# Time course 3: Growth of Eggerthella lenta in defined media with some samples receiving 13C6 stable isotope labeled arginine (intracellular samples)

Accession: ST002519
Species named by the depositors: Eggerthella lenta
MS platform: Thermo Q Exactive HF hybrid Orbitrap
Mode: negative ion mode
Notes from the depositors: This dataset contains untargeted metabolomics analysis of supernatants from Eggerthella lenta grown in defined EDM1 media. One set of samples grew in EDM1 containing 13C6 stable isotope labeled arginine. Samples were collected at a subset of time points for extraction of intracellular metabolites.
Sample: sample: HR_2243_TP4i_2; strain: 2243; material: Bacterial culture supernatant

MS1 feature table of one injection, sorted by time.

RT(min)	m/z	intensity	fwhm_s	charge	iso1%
1.82	118.9268	1.5e4	16	-	-
1.83	162.8392	1.2e5	35	-	-
1.83	191.8552	1.1e5	37	-	-
1.83	190.8798	3.6e4	15	-	-
1.83	317.8306	2.8e4	13	-	-
1.83	241.8936	2.4e4	7	-	-
1.83	220.8731	1.4e4	5	-	-
1.83	187.8141	1.4e4	9	-	-
1.84	199.0072	2.2e4	11	-	-
1.86	188.8617	3.3e4	27	-	-
1.86	98.9069	2.7e4	97	-	-
1.86	91.0001	2.4e4	6	-	-
1.86	326.0370	2.4e4	31	-	-
1.86	231.9182	1.7e4	7	-	-
1.87	90.9875	5.6e4	19	-	-
1.87	118.0591	4.1e4	8	-	-
1.87	524.3165	1.6e4	7	-	-
1.87	264.9807	1.5e4	11	-	-
1.88	91.0204	4.3e4	7	-	-
1.88	185.0820	2.7e4	7	-	-
1.88	126.8810	1.8e4	34	-	-
1.88	177.9031	1.4e4	12	-	-
1.89	117.0558	1.5e5	12	-	-
1.89	166.0591	1.3e5	9	-	-
1.89	160.8420	1.2e5	36	-	-
1.89	170.8710	2.8e4	32	-	-
1.89	258.1713	1.9e4	6	-	-
1.89	541.3064	1.4e4	7	-	-
1.90	113.0245	5.1e4	7	-	-
1.90	187.9069	1.5e4	12	-	-
1.92	211.0284	4.0e4	10	-	-
1.92	147.0452	1.4e4	10	-	-
1.94	244.1378	1.3e5	12	1	15
1.94	91.0086	1.6e4	6	-	-
1.94	167.0625	1.6e4	10	-	-
1.94	102.9335	1.5e4	4	-	-
1.94	271.9216	1.4e4	11	-	-
1.95	180.8997	7.6e4	38	-	-
1.95	61.9976	4.1e4	4	-	-
1.95	285.9087	3.8e4	36	-	-
1.95	217.1082	3.5e4	5	-	-
1.95	182.8967	3.2e4	36	-	-
1.95	231.9983	2.2e4	8	-	-
1.95	231.8707	1.9e4	8	-	-
1.95	190.9387	1.8e4	4	-	-
1.95	188.8878	1.7e4	35	-	-
1.95	185.0279	1.6e4	12	-	-
1.95	241.9712	1.5e4	3	-	-
1.95	364.8745	1.4e4	8	-	-
1.96	112.9717	2.1e4	6	-	-
1.96	125.8732	1.8e4	37	-	-
1.96	145.8623	1.7e4	29	-	-
1.96	187.8144	1.7e4	4	-	-
1.96	169.0177	1.7e4	6	-	-
1.96	112.9907	1.4e4	3	-	-
2.00	220.8732	1.5e4	4	-	-
2.00	219.0875	1.4e4	3	-	-
2.01	103.9199	1.4e5	3	-	-
2.01	213.8836	6.5e4	37	-	-
2.01	146.9714	2.6e4	22	-	-
2.01	356.8292	2.1e4	25	-	-
2.01	302.8987	2.1e4	7	-	-
2.03	170.8842	1.7e5	13	-	-
2.03	366.8576	8.4e4	55	-	-
2.03	91.0194	5.6e4	23	-	-
2.03	242.8875	4.4e4	7	-	-
2.03	294.8966	4.1e4	14	-	-
2.03	222.9137	3.8e4	14	-	-
2.03	205.9234	3.7e4	10	-	-
2.03	372.8400	3.6e4	9	-	-
2.03	218.8764	3.5e4	57	-	-
2.03	184.9149	3.3e4	7	-	-
2.03	244.9756	2.5e4	3	-	-
2.03	201.0769	2.4e4	5	-	-
2.03	102.9335	2.2e4	5	-	-
2.03	203.1039	2.2e4	10	-	-
2.03	256.8933	1.9e4	15	-	-
2.03	220.9269	1.7e4	6	-	-
2.03	156.0303	1.6e4	5	-	-
2.03	188.9042	1.4e4	12	-	-
2.03	101.0609	1.4e4	3	-	-
2.04	341.8364	5.7e4	10	-	-
2.04	311.8573	5.3e4	8	-	-
2.04	163.9137	4.1e4	10	-	-
2.04	104.9281	3.9e4	10	-	-
2.04	178.9160	2.9e4	12	-	-
2.04	165.9090	1.9e4	10	-	-
2.04	343.8374	1.8e4	7	-	-
2.04	224.9154	1.6e4	5	-	-
2.04	232.7641	1.5e4	10	-	-
2.05	245.9031	1.3e5	7	-	-
2.05	222.8302	8.2e4	9	-	-
2.05	182.9194	5.6e4	11	-	-
2.05	124.8912	4.5e4	13	-	-
2.05	211.9147	3.0e4	10	-	-
2.05	244.9039	2.8e4	9	-	-
2.05	194.9058	2.8e4	10	-	-
2.05	158.0282	2.7e4	8	-	-
2.05	333.8997	2.5e4	7	-	-
2.05	218.8817	2.1e4	13	-	-
2.05	296.8921	1.6e4	15	-	-
2.05	120.8989	1.5e4	10	-	-
2.06	292.8965	1.7e5	13	-	-
2.06	193.9108	1.4e5	8	-	-
2.06	180.9191	8.1e4	10	-	-
2.06	259.8775	7.0e4	7	-	-
2.06	273.8838	5.2e4	8	-	-
2.06	60.9762	5.0e4	8	-	-
2.06	134.8947	4.9e4	9	-	-
2.06	319.8891	3.9e4	8	-	-
2.06	237.8864	3.3e4	10	-	-
2.06	315.9304	3.1e4	7	-	-
2.06	89.9258	2.4e4	17	-	-
2.06	199.9021	2.2e4	9	-	-
2.06	211.9215	2.0e4	5	-	-
2.06	355.8209	2.0e4	8	-	-
2.06	74.0248	1.5e4	15	-	-
2.07	149.9128	1.9e5	8	-	-
2.07	309.8603	1.7e5	7	1	8
2.07	163.9288	1.7e5	12	-	-
2.07	249.8920	9.8e4	7	-	-
2.07	162.9400	8.6e4	7	-	-
2.07	228.9046	6.5e4	15	-	-
2.07	265.9120	5.8e4	9	-	-
2.07	370.8394	4.8e4	12	-	-
2.07	204.9322	4.3e4	16	-	-
2.07	246.8645	3.9e4	12	-	-
2.07	202.9291	3.8e4	53	-	-
2.07	212.0209	3.1e4	17	-	-
2.07	358.8268	2.5e4	7	-	-
2.07	61.4751	2.4e4	8	-	-
2.07	165.9293	2.3e4	13	-	-
2.07	216.8175	2.0e4	12	-	-
2.07	387.8435	2.0e4	6	-	-
2.07	60.2267	1.4e4	5	-	-
2.08	60.4751	2.2e5	8	-	-
2.08	60.4761	1.7e5	8	-	-
2.08	226.9092	1.7e5	14	-	-
2.08	336.8793	1.7e5	7	-	-
2.08	249.8489	1.1e5	7	-	-
2.08	252.9163	1.0e5	9	-	-
2.08	383.8477	8.1e4	8	-	-
2.08	251.8460	7.1e4	7	-	-
2.08	60.9752	6.7e4	7	-	-
2.08	286.8970	6.5e4	7	-	-
2.08	249.9220	5.9e4	10	-	-
2.08	385.8483	5.3e4	7	-	-
2.08	231.9430	4.5e4	9	-	-
2.08	129.9758	4.5e4	103	-	-
2.08	316.9095	3.9e4	20	-	-
2.08	303.8870	3.9e4	6	-	-
2.08	166.8917	3.7e4	15	-	-
2.08	180.0338	3.6e4	9	-	-
2.08	379.8658	3.4e4	9	-	-
2.08	368.8580	3.3e4	23	-	-
2.08	234.8561	3.2e4	9	-	-
2.08	261.8750	3.1e4	6	-	-
2.08	278.8651	3.0e4	6	-	-
2.08	365.8495	2.4e4	17	-	-
2.08	292.8703	2.3e4	14	-	-
2.08	102.9335	2.0e4	4	-	-
2.08	136.8919	2.0e4	7	-	-
2.08	135.9186	1.9e4	9	-	-
2.08	173.0820	1.6e4	28	-	-
2.09	161.9137	1.3e5	7	-	-
2.09	276.8680	1.1e5	6	-	-
2.09	269.9069	8.5e4	7	-	-
2.09	209.9189	8.0e4	13	-	-
2.09	214.9375	6.1e4	12	-	-
2.09	62.9854	3.6e4	8	-	-
2.09	216.8835	3.6e4	5	-	-
2.09	61.4742	2.7e4	9	-	-
2.09	355.8501	2.7e4	57	-	-
2.09	101.9250	2.5e4	7	-	-
2.09	218.0492	2.4e4	8	-	-
2.09	216.9353	2.2e4	11	-	-
2.09	288.9123	2.2e4	10	-	-
2.09	250.8921	2.0e4	8	-	-
2.09	229.9009	1.6e4	9	-	-
2.09	114.0383	1.6e4	6	-	-
2.09	201.9061	1.6e4	7	-	-
2.09	213.0733	1.4e4	8	-	-
2.09	147.9179	1.4e4	5	-	-
2.10	324.8465	4.1e4	12	-	-
2.10	382.8398	2.8e4	6	-	-
2.10	255.9898	2.8e4	6	-	-
2.10	226.8243	2.3e4	10	-	-
2.10	141.0016	2.2e4	6	-	-
2.10	250.9202	1.9e4	10	-	-
2.10	182.9887	1.9e4	14	-	-
2.12	122.8941	1.3e5	18	-	-
2.12	282.8412	8.6e4	13	-	-
2.12	284.8383	6.0e4	11	-	-
2.12	232.8591	4.5e4	10	-	-
2.12	214.8248	3.7e4	19	-	-
2.12	221.8747	3.6e4	10	-	-
2.12	186.9058	3.3e4	11	-	-
2.12	206.9220	3.0e4	9	-	-
2.12	223.9119	2.5e4	11	-	-
2.12	223.8726	2.4e4	10	-	-
2.12	285.9002	2.0e4	10	-	-
2.12	214.8647	1.5e4	5	-	-
2.12	122.0248	1.4e4	6	-	-
2.12	116.0718	1.3e5	129	-	-
2.12	124.9840	2.7e4	10	-	-
2.12	246.9276	2.7e4	12	-	-
2.12	66.0098	2.3e4	176	-	-
2.12	204.0667	2.0e4	10	-	-
2.12	110.0248	1.5e4	50	-	-
2.12	207.0512	1.4e4	35	-	-
2.14	241.9640	4.8e4	6	-	-
2.14	241.9726	4.7e4	4	-	-
2.14	148.9427	1.8e4	6	-	-
2.14	219.9302	1.7e4	7	-	-
2.15	214.9400	4.2e4	14	-	-
2.15	188.8948	3.8e4	22	-	-
2.15	190.8824	2.4e4	17	-	-
2.15	263.9197	2.3e4	24	-	-
2.15	356.8293	2.1e4	13	-	-
2.15	302.8989	1.5e4	13	-	-
2.15	126.0309	1.4e4	8	-	-
2.16	186.8977	1.2e5	31	-	-
2.16	367.8583	1.4e4	13	-	-
2.17	212.0171	2.5e4	30	-	-
2.17	146.9054	2.4e4	16	-	-
2.17	498.7846	1.6e4	47	-	-
2.18	146.9693	1.5e4	8	-	-
2.20	214.8896	2.1e4	8	-	-
2.20	117.0750	1.4e4	12	-	-
2.21	340.8547	1.5e4	27	-	-
2.21	155.8971	1.4e4	29	-	-
2.22	334.8640	1.4e4	38	-	-
2.23	143.8652	7.1e4	119	-	-
2.23	188.9494	2.0e4	8	-	-
2.23	316.9426	1.5e4	7	-	-
2.24	267.8482	4.3e4	32	-	-
2.24	343.0219	3.5e4	8	-	-
2.24	91.0065	3.5e4	6	-	-
2.24	267.8746	2.3e4	17	-	-
2.24	403.8317	1.6e4	12	-	-
2.24	114.0197	1.4e4	36	-	-
2.26	157.0507	1.5e4	12	-	-
2.27	113.0085	3.0e4	12	-	-
2.28	153.9001	3.6e4	38	-	-
2.28	275.9062	3.0e4	97	-	-
2.28	388.8419	2.2e4	52	-	-
2.28	108.9357	2.1e4	103	-	-
2.28	212.1342	2.0e4	26	-	-
2.28	290.8540	1.9e4	34	-	-
2.28	190.9179	1.7e4	20	-	-
2.28	118.0299	1.6e4	17	-	-
2.28	376.8128	1.4e4	11	-	-
2.29	240.9109	4.6e4	96	-	-
2.29	221.8426	3.6e4	36	-	-
2.29	126.8810	2.4e4	32	-	-
2.29	169.0508	1.4e4	34	-	-
2.32	110.9977	9.8e4	4	1	9
2.32	146.9415	2.4e4	36	-	-
2.32	227.8947	1.5e4	29	-	-
2.32	150.9345	1.4e4	48	-	-
2.33	257.8194	1.8e5	36	-	-
2.33	136.8632	1.3e5	42	-	-
2.33	111.0258	6.4e4	5	-	-
2.33	185.9476	2.4e4	7	-	-
2.33	208.9187	2.1e4	7	-	-
2.33	145.0700	1.4e4	122	-	-
2.33	212.9455	1.4e4	4	-	-
2.34	169.0177	1.6e5	7	1	6
2.34	180.8997	8.2e4	92	-	-
2.34	349.8675	8.0e4	55	-	-
2.34	98.9492	5.5e4	118	-	-
2.34	138.8602	2.3e4	39	-	-
2.34	138.9069	2.2e4	17	-	-
2.34	146.9714	2.2e4	19	-	-
2.34	203.0929	2.1e4	7	-	-
2.34	231.9955	2.1e4	30	-	-
2.34	118.9265	1.6e4	7	-	-
2.34	351.8678	1.5e4	31	-	-
2.34	210.9164	1.4e4	5	-	-
2.34	112.9809	1.4e4	9	-	-
2.34	188.8878	1.4e4	34	-	-
2.35	255.8224	1.8e5	36	-	-
2.35	112.0171	8.5e4	6	-	-
2.35	297.9537	6.7e4	6	-	-
2.35	258.9507	4.1e4	6	-	-
2.35	174.0157	2.3e4	7	-	-
2.35	297.8694	2.1e4	28	-	-
2.35	258.8192	1.7e4	16	-	-
2.35	251.9481	1.6e4	5	-	-
2.37	259.8164	7.8e4	29	-	-
2.37	256.9504	5.5e4	6	-	-
2.37	136.9098	4.2e4	94	-	-
2.37	82.9542	2.9e4	17	-	-
2.37	182.8967	2.9e4	36	-	-
2.37	263.8896	2.8e4	30	-	-
2.37	183.0333	2.5e4	11	-	-
2.37	299.8665	2.2e4	15	-	-
2.37	188.0752	2.2e4	9	-	-
2.37	298.9431	2.2e4	27	-	-
2.37	360.8814	1.5e4	30	-	-
2.38	173.9263	1.6e5	141	-	-
2.38	90.9881	5.7e4	10	-	-
2.38	96.9602	5.4e4	132	-	-
2.38	112.9638	3.9e4	7	-	-
2.38	260.9463	2.4e4	5	-	-
2.38	174.9263	2.2e4	52	-	-
2.38	215.0049	1.7e4	7	-	-
2.38	203.1039	1.7e4	21	-	-
2.38	157.9313	1.6e4	24	-	-
2.38	146.9967	1.6e4	4	-	-
2.38	165.8946	1.5e4	12	-	-
2.39	179.0075	1.4e4	4	-	-
2.39	187.9102	1.4e4	16	-	-
2.40	212.0634	1.4e4	21	-	-
2.40	168.9994	1.4e4	10	-	-
2.41	192.9329	1.9e4	20	-	-
2.42	128.0176	3.6e4	6	-	-
2.44	94.9807	1.7e4	9	-	-
2.45	206.0823	5.5e4	9	-	-
2.45	258.9161	5.3e4	93	-	-
2.45	147.0663	3.1e4	5	-	-
2.45	274.9863	2.0e4	12	-	-
2.45	207.0858	1.8e4	6	-	-
2.46	149.0278	6.2e4	24	-	-
2.46	112.9644	2.5e4	8	-	-
2.46	190.9790	2.1e4	12	-	-
2.46	146.9072	1.8e4	6	-	-
2.46	128.9330	1.8e4	9	-	-
2.46	172.0074	1.6e4	13	-	-
2.46	214.8682	1.4e4	21	-	-
2.46	281.9492	1.4e4	9	-	-
2.47	91.0203	4.7e4	22	-	-
2.47	126.9360	2.4e4	11	-	-
2.47	340.8367	2.2e4	72	-	-
2.47	348.8596	2.2e4	27	-	-
2.47	146.9707	2.1e4	21	-	-
2.47	150.0311	2.0e4	23	-	-
2.47	231.9988	1.9e4	12	-	-
2.47	231.8701	1.7e4	9	-	-
2.49	191.8552	1.3e5	119	-	-
2.49	141.8681	1.2e5	118	-	-
2.49	315.8336	4.7e4	27	1	17
2.49	91.0057	4.1e4	5	-	-
2.49	91.0071	2.0e4	10	-	-
2.49	128.8781	1.7e4	24	-	-
2.50	261.8927	3.2e4	33	-	-
2.50	212.0195	2.4e4	15	-	-
2.50	177.9032	1.6e4	32	-	-
2.51	219.8456	5.5e4	32	-	-
2.51	386.8416	4.5e4	93	-	-
2.51	109.0295	4.1e4	107	-	-
2.51	229.8744	2.6e4	27	-	-
2.51	214.9368	2.1e4	45	-	-
2.51	326.8304	1.8e4	6	-	-
2.51	212.0872	1.4e4	8	-	-
2.51	194.9058	1.4e4	23	-	-
2.53	103.0401	3.9e4	22	-	-
2.53	317.8306	3.7e4	27	-	-
2.53	326.0369	2.4e4	15	-	-
2.53	112.9904	1.6e4	10	-	-
2.53	238.8585	1.6e4	30	-	-
2.53	333.8387	1.5e4	13	-	-
2.55	253.0931	7.9e4	7	1	18
2.55	175.9813	1.4e4	12	-	-
2.56	135.0107	8.5e4	4	-	-
2.56	185.8658	8.2e4	40	-	-
2.56	90.9879	5.4e4	21	-	-
2.56	190.8810	2.6e4	4	-	-
2.56	356.0798	1.8e4	7	-	-
2.56	187.8145	1.7e4	19	-	-
2.57	91.0004	1.7e4	5	-	-
2.58	146.9721	1.8e4	9	-	-
2.60	288.0921	1.7e5	8	-	-
2.60	287.0887	1.6e5	7	-	-
2.60	305.0823	1.4e5	8	-	-
2.60	304.0789	1.1e5	8	-	-
2.60	289.0955	8.9e4	7	-	-
2.60	306.0857	8.6e4	8	1	28
2.60	241.0832	7.3e4	7	-	-
2.60	290.0989	3.5e4	7	1	27
2.60	134.0142	3.2e4	5	-	-
2.60	91.0011	2.4e4	3	-	-
2.60	278.0632	2.3e4	7	-	-
2.60	277.0600	1.8e4	7	-	-
2.61	242.0865	5.4e4	8	-	-
2.61	243.0898	3.4e4	8	-	-
2.61	132.0153	2.1e4	5	-	-
2.62	133.0121	9.3e4	4	-	-
2.63	134.0142	5.1e4	3	-	-
2.63	202.9981	2.4e4	8	-	-
2.63	190.9182	1.4e4	13	-	-
2.65	131.0350	2.1e5	10	1	6
2.65	245.0933	6.9e4	7	1	28
2.65	170.8710	3.7e4	92	-	-
2.65	87.0452	1.5e4	9	-	-
2.67	61.9792	6.1e4	10	-	-
2.69	111.0201	2.0e5	4	-	-
2.69	339.8386	4.7e4	101	-	-
2.69	115.0150	4.6e4	7	-	-
2.69	285.9088	4.0e4	97	-	-
